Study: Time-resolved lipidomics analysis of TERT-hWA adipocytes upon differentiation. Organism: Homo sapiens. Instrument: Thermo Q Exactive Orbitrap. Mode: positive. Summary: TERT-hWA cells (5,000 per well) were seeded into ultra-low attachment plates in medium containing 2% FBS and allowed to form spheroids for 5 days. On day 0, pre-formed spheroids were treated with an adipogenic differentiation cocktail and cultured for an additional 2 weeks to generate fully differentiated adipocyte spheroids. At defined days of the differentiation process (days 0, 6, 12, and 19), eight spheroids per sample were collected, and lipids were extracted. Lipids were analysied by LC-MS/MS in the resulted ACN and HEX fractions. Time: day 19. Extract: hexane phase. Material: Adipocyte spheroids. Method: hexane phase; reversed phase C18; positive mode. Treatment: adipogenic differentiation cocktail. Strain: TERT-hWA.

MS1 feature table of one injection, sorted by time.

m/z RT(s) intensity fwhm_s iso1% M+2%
283.175 842 5.6e4 22 - -
332.916 842 4.9e4 282 - -
740.638 845 2.3e5 19 59 -
798.573 845 9.7e4 14 - -
806.687 845 9.4e4 62 - -
305.253 845 5.7e4 181 - -
426.842 845 4.2e4 24 - -
462.148 847 6.0e4 59 - -
780.670 847 5.8e4 33 - -
694.598 850 1.7e5 46 - -
732.613 850 1.3e5 27 48 -
268.176 850 4.8e4 43 - -
266.197 850 4.6e4 38 - -
317.115 853 1.6e5 70 - -
699.554 853 7.8e4 35 59 -
631.492 853 5.5e4 38 - -
606.788 853 4.2e4 48 - -
685.437 856 2.4e5 62 - -
746.542 856 1.7e5 13 51 -
780.594 856 1.6e5 13 61 -
751.498 856 1.4e5 13 - -
701.410 856 1.2e5 51 54 -
785.548 856 1.1e5 13 - -
808.624 856 1.0e5 11 - -
260.194 856 4.4e4 62 - -
288.217 856 4.3e4 51 - -
376.060 858 6.2e4 129 - -
438.349 858 5.0e4 56 - -
290.867 858 4.9e4 46 - -
311.147 858 4.3e4 40 - -
603.523 858 4.2e4 11 - -
578.542 861 5.6e4 62 - -
352.248 861 4.5e4 54 - -
285.298 861 4.5e4 54 - -
450.359 861 4.3e4 56 - -
276.217 861 4.3e4 32 - -
316.212 861 3.8e4 19 - -
409.272 861 3.7e4 24 - -
553.460 864 2.4e5 54 - -
436.871 864 6.1e4 56 - -
271.033 864 6.0e4 43 - -
352.103 864 4.5e4 43 - -
802.607 867 2.8e5 13 48 -
807.562 867 2.6e5 13 48 -
823.534 867 1.0e5 11 - -
868.590 867 8.2e4 11 - -
830.638 867 6.9e4 13 - -
536.804 867 5.2e4 51 - -
689.513 869 2.1e5 21 46 -
604.791 869 4.5e4 46 - -
269.075 869 4.5e4 37 - -
303.290 869 3.5e4 11 - -
352.234 869 3.3e4 16 - -
806.610 872 2.7e5 13 57 -
783.534 872 1.9e5 13 60 -
799.508 872 1.3e5 13 - -
554.464 872 8.7e4 48 - -
1132.298 872 5.9e4 11 - -
643.572 872 5.8e4 29 - -
394.302 872 5.4e4 64 - -
1130.297 872 5.0e4 11 - -
547.473 877 6.5e4 11 - -
358.854 877 4.8e4 46 - -
429.262 880 4.2e4 35 - -
974.814 880 4.0e4 19 - -
351.100 882 1.7e5 56 - -
359.254 882 5.1e4 54 - -
442.304 882 4.5e4 37 - -
417.378 882 4.2e4 35 - -
359.859 885 4.8e4 38 - -
295.227 885 4.5e4 250 - -
267.121 885 3.9e4 27 - -
831.648 888 1.1e5 24 53 -
855.648 888 9.8e4 37 56 -
293.173 888 4.9e4 29 - -
377.327 888 4.8e4 35 - -
434.781 888 3.9e4 43 - -
787.643 890 7.0e4 19 - -
348.991 890 6.9e4 239 - -
349.061 890 4.8e4 43 - -
557.446 890 4.0e4 37 - -
865.690 893 2.0e5 37 61 -
694.719 893 1.0e5 21 66 -
782.687 893 6.9e4 19 - -
350.988 893 5.8e4 54 - -
299.147 893 5.4e4 51 - -
495.835 893 5.3e4 43 - -
538.800 893 5.3e4 62 - -
615.488 893 4.6e4 46 - -
391.108 893 4.1e4 46 - -
755.562 896 2.4e5 8 - -
470.813 896 5.2e4 62 - -
269.175 896 4.8e4 56 - -
777.814 896 4.5e4 59 - -
253.216 896 4.4e4 48 - -
312.253 896 4.3e4 19 - -
808.704 898 2.4e5 59 - -
813.659 898 2.1e5 43 - -
860.734 898 1.9e5 43 60 -
619.529 898 1.5e5 13 - -
378.901 898 7.8e4 548 - -
719.855 898 5.2e4 59 - -
299.258 898 4.9e4 54 - -
304.300 898 4.5e4 62 - -
682.647 901 2.1e5 24 - -
687.616 901 1.8e5 32 - -
1078.835 901 1.8e5 27 - -
768.700 901 1.2e5 21 - -
891.517 901 8.5e4 24 - -
883.677 901 6.2e4 16 - -
965.705 901 5.5e4 21 - -
549.488 904 2.4e5 16 52 -
411.347 904 2.2e5 13 - -
823.527 904 9.5e4 24 - -
822.651 904 7.7e4 24 - -
318.191 904 5.4e4 374 - -
736.545 904 5.1e4 35 - -
313.235 904 5.0e4 21 - -
265.180 904 4.5e4 53 - -
562.521 906 5.0e4 70 - -
563.369 906 4.8e4 19 - -
366.264 906 4.5e4 40 - -
686.611 912 1.8e5 21 - -
388.255 912 6.2e4 296 - -
465.378 912 5.5e4 129 - -
760.646 915 2.8e5 16 53 -
1077.832 915 2.0e5 30 - -
745.513 915 1.4e5 24 41 -
821.647 915 1.3e5 27 - -
765.604 915 1.1e5 16 - -
798.683 915 1.0e5 24 - -
665.572 915 1.0e5 24 - -
752.640 915 8.7e4 21 - -
694.833 915 7.7e4 498 - -
393.288 915 6.8e4 38 - -
688.619 915 6.6e4 24 - -
881.486 915 6.5e4 16 - -
313.162 915 5.2e4 124 - -
263.082 915 4.8e4 33 - -
811.723 917 2.1e5 19 33 -
577.520 917 1.9e5 11 - -
687.505 917 1.3e5 24 - -
750.661 917 7.1e4 11 - -
256.176 917 6.7e4 250 - -
682.487 917 6.4e4 27 - -
1079.840 917 5.9e4 21 - -
310.913 917 5.7e4 124 - -
687.474 917 5.1e4 16 - -
762.820 917 5.0e4 75 - -
722.629 920 2.8e5 22 56 -
728.589 920 9.1e4 11 - -
288.181 920 4.6e4 59 - -
563.823 923 4.6e4 33 - -
656.526 925 1.3e5 11 - -
670.599 928 2.9e5 16 44 -
740.677 928 2.2e5 14 52 -
698.624 928 1.4e5 49 41 -
821.517 928 1.2e5 11 - -
726.660 928 1.2e5 16 - -
1051.816 928 1.1e5 11 63 -
828.621 928 1.0e5 11 69 -
852.767 931 5.0e4 14 - -
334.332 931 4.9e4 97 - -
606.788 931 4.8e4 16 - -
557.446 931 4.4e4 35 - -
896.798 934 6.0e4 369 - -
538.800 934 4.9e4 49 - -
774.575 936 2.1e5 13 51 -
717.544 936 1.7e5 21 46 -
755.562 936 1.6e5 13 - -
779.530 936 1.5e5 13 - -
640.589 936 9.8e4 11 - -
645.544 936 9.0e4 13 - -
830.638 939 8.2e4 11 - -
855.707 939 4.9e4 13 - -
260.194 939 4.2e4 24 - -
402.359 939 4.0e4 16 - -
773.607 942 2.0e5 11 52 -
796.683 942 1.5e5 11 59 -
271.033 942 5.0e4 32 - -
434.781 942 5.0e4 94 - -
356.389 942 4.6e4 16 - -
311.147 942 4.4e4 30 - -
847.740 944 7.9e4 24 61 -
415.273 944 7.5e4 175 - -
701.409 944 5.7e4 43 - -
536.804 944 5.2e4 51 - -
571.437 944 5.1e4 32 - -
394.302 944 4.8e4 38 - -
349.061 947 5.1e4 27 - -
562.521 947 4.0e4 21 - -
727.586 950 1.7e5 16 - -
495.835 950 5.2e4 51 - -
578.543 950 4.7e4 16 - -
268.176 950 4.5e4 30 - -
821.723 952 1.9e5 14 60 -
549.488 952 1.7e5 43 47 -
547.473 952 8.1e4 16 - -
829.730 952 4.9e4 14 - -
462.147 952 4.5e4 24 - -
